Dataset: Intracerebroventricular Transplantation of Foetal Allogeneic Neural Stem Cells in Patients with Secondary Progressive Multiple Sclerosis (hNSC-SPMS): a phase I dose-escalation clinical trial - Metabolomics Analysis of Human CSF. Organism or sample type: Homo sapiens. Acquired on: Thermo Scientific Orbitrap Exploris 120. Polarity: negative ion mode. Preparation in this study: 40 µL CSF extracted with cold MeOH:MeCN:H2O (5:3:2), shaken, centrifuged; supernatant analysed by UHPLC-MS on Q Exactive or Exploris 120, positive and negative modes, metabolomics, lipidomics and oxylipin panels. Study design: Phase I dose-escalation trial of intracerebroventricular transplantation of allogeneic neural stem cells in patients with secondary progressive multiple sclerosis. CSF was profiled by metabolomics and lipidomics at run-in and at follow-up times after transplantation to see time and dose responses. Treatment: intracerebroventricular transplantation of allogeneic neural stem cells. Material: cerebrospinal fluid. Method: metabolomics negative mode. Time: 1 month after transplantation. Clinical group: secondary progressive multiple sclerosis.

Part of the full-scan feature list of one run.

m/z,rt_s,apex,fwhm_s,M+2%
129.0558,64,5.6e5,9,-
92.9280,65,1.5e5,17,-
96.9601,65,1.9e5,12,-
93.0207,66,1.3e5,3,-
126.9647,68,5.5e5,34,-
75.0088,70,1.9e5,5,-
68.0142,70,1.7e5,22,-
109.0408,70,7.5e4,18,-
93.0207,71,1.3e5,7,-
172.9942,71,1.1e5,2,-
177.9682,72,1.9e5,16,-
164.0718,72,1.1e6,14,-
170.8333,72,2.0e5,32,-
168.8363,72,1.2e5,33,-
75.0088,73,2.1e5,21,-
155.0018,73,1.5e5,39,-
172.8301,73,9.9e4,32,-
202.9879,74,1.8e5,1,-
161.0126,74,8.5e4,21,-
86.0248,74,1.1e5,27,-
97.0408,74,9.8e4,10,-
284.0295,75,7.1e4,17,-
178.9782,75,6.8e4,18,-
98.0248,75,2.2e5,46,-
161.0456,75,1.9e5,5,-
165.8374,75,1.7e5,16,-
172.9942,75,1.7e5,4,-
87.0088,75,1.2e5,16,-
241.0181,75,8.8e4,16,-
329.0217,75,8.0e4,17,-
92.0254,75,6.6e4,17,-
120.0316,76,2.6e5,3,-
203.0295,76,2.1e5,37,-
176.9811,76,1.7e5,19,-
312.8229,76,7.9e4,56,-
345.0347,76,6.9e4,12,-
144.9993,77,6.6e4,26,-
160.0158,77,7.6e4,20,-
189.0075,77,2.7e5,37,-
303.0242,77,8.6e4,17,-
163.8404,77,1.8e5,13,-
204.0264,77,1.0e5,31,-
96.9601,78,1.8e5,19,-
93.0207,78,1.3e5,3,-
184.0102,78,1.0e5,21,-
202.0264,78,1.1e6,14,-
159.0150,78,5.7e5,28,-
343.0372,78,2.2e5,16,-
172.9942,78,1.8e5,3,-
287.0110,78,1.2e5,19,-
188.0133,78,1.1e5,37,-
96.9697,78,1.3e5,21,-
306.0834,78,6.9e4,11,-
146.0347,79,6.5e4,51,-
301.0267,79,3.0e5,19,4
172.9942,79,1.7e5,1,-
86.0248,79,1.0e5,5,-
222.9767,80,8.8e4,29,-
238.9898,80,7.3e4,27,-
85.0044,80,7.0e4,41,-
172.9942,81,1.7e5,29,-
74.0248,82,2.2e5,3,-
334.9770,82,8.7e4,26,-
236.9923,84,3.5e5,30,-
335.9748,84,1.2e5,37,-
271.9405,84,6.5e4,50,-
103.0401,84,2.2e5,11,-
161.0456,84,2.0e5,12,-
116.9725,84,1.3e5,11,-
115.0513,85,1.2e5,59,-
97.0408,85,7.4e4,2,-
74.0248,87,2.3e5,1,-
93.0207,88,1.3e5,10,-
99.0200,88,6.8e4,62,-
93.0207,90,1.5e5,3,-
116.9725,90,1.3e5,1,-
116.9725,91,1.3e5,14,-
113.0357,91,7.5e4,62,-
68.0142,91,1.4e5,32,-
74.0248,92,2.3e5,5,-
97.0408,93,9.3e4,24,-
155.0018,94,1.3e5,1,-
75.0088,94,1.8e5,9,-
93.0207,94,1.3e5,3,-
74.0248,94,2.1e5,2,-
117.0194,94,6.8e4,59,-
172.9915,95,7.1e4,4,-
86.0248,95,1.1e5,5,-
72.0091,95,6.7e4,56,-
174.9925,96,3.0e5,27,-
74.0248,96,2.0e5,2,-
184.0102,97,6.6e4,15,-
163.8404,97,1.2e5,16,-
74.0248,99,2.2e5,3,-
115.0401,99,1.1e5,6,-
96.9601,100,1.2e5,17,-
93.0207,100,1.4e5,6,-
74.0248,101,2.3e5,7,-
126.9647,102,5.3e5,3,-
161.0456,102,2.1e5,13,-
93.0207,102,1.2e5,2,-
283.0286,103,6.3e5,11,-
269.0130,103,2.4e5,9,-
202.0289,104,4.0e5,7,-
365.0316,104,9.8e4,6,-
121.0295,104,9.2e4,2,-
254.9973,104,7.0e4,7,-
95.0251,104,6.8e4,21,-
316.9790,104,1.2e5,10,40
285.0262,104,1.0e5,6,-
134.0473,105,2.1e5,2,-
359.0147,105,1.9e5,26,-
199.0072,105,8.6e4,1,-
351.0160,105,6.5e4,6,-
83.0251,105,5.7e5,53,-
86.0248,105,1.1e5,10,-
109.0408,105,1.0e5,6,-
247.1187,105,1.4e5,1,-
241.0830,105,1.2e5,1,-
277.0598,105,9.4e4,1,-
163.0252,105,7.0e4,1,-
147.0187,105,6.4e4,40,-
284.9906,106,1.1e5,9,-
344.9990,106,8.3e4,20,-
202.9874,106,8.4e5,15,-
299.0063,106,2.7e5,8,-
221.9580,106,2.0e5,50,-
106.0411,106,1.1e5,4,-
238.9689,106,1.1e5,47,-
303.9611,106,8.1e4,12,-
165.0194,106,7.8e4,2,-
240.9694,106,7.5e4,26,-
236.9713,106,7.6e5,50,-
151.0433,106,1.9e5,2,-
317.9768,106,1.6e5,14,-
93.0207,106,1.6e5,14,-
126.9051,106,1.4e5,25,-
212.0024,106,1.3e5,1,-
345.0942,106,1.0e5,1,-
375.1662,106,9.9e4,1,-
220.9960,106,8.7e4,14,-
271.0701,106,8.0e4,1,-
361.0718,106,6.7e4,1,-
177.9682,107,2.5e5,24,-
85.0295,107,1.9e5,1,-
220.9602,107,1.4e5,24,-
174.9547,107,1.0e5,42,-
218.0064,107,2.5e5,18,-
185.0278,107,2.3e5,1,-
177.0406,107,8.7e4,2,-
158.9391,107,7.9e4,16,-
157.0871,107,4.5e5,2,-
261.1344,107,2.4e5,1,-
188.9718,107,1.0e5,9,-
179.0575,107,3.7e5,1,-
227.0410,107,1.9e5,1,-
151.0402,107,9.6e4,1,-
171.0483,107,9.1e4,2,-
360.2392,107,8.0e4,1,-
163.8404,107,7.6e4,4,-
178.0669,108,4.0e5,1,-
207.0121,108,1.8e5,1,-
182.0095,108,7.9e4,1,-
165.8374,108,7.3e4,4,-
168.9894,108,7.9e5,1,-
183.0048,108,7.5e5,1,-
212.9792,108,3.3e5,1,-
149.0096,108,2.6e5,1,-
168.0197,108,2.4e5,1,-
213.0256,108,1.9e5,1,-
74.0248,108,1.9e5,11,-
169.0170,108,1.7e5,1,-
169.0870,108,1.3e5,2,-
213.0152,108,9.5e4,2,-
202.9968,108,7.6e4,1,-
357.1411,108,7.1e4,1,-
185.0747,108,4.7e5,1,-
183.1027,108,4.4e5,1,-
159.1027,108,3.8e5,1,-
215.1289,108,2.4e5,1,-
165.0557,108,1.5e5,1,-
287.1501,108,1.2e5,1,-
213.1132,108,7.9e4,3,-
263.6282,108,6.5e4,1,-
221.0820,108,1.3e6,1,-
275.1500,108,7.8e4,2,-
285.1708,108,7.0e4,2,-
214.1449,109,4.8e5,1,-
192.0826,109,3.7e5,1,-
162.0197,109,1.5e5,1,-
257.1394,109,1.3e5,2,-
236.0963,109,6.2e5,1,-
199.0904,109,1.6e5,1,-
197.0204,109,1.5e5,1,-
234.0644,109,1.4e5,1,-
269.1397,109,1.3e5,3,-
239.1288,109,1.1e5,2,-
417.2130,109,1.1e5,1,-
255.1240,109,7.6e4,3,-
252.1064,109,7.0e4,1,-
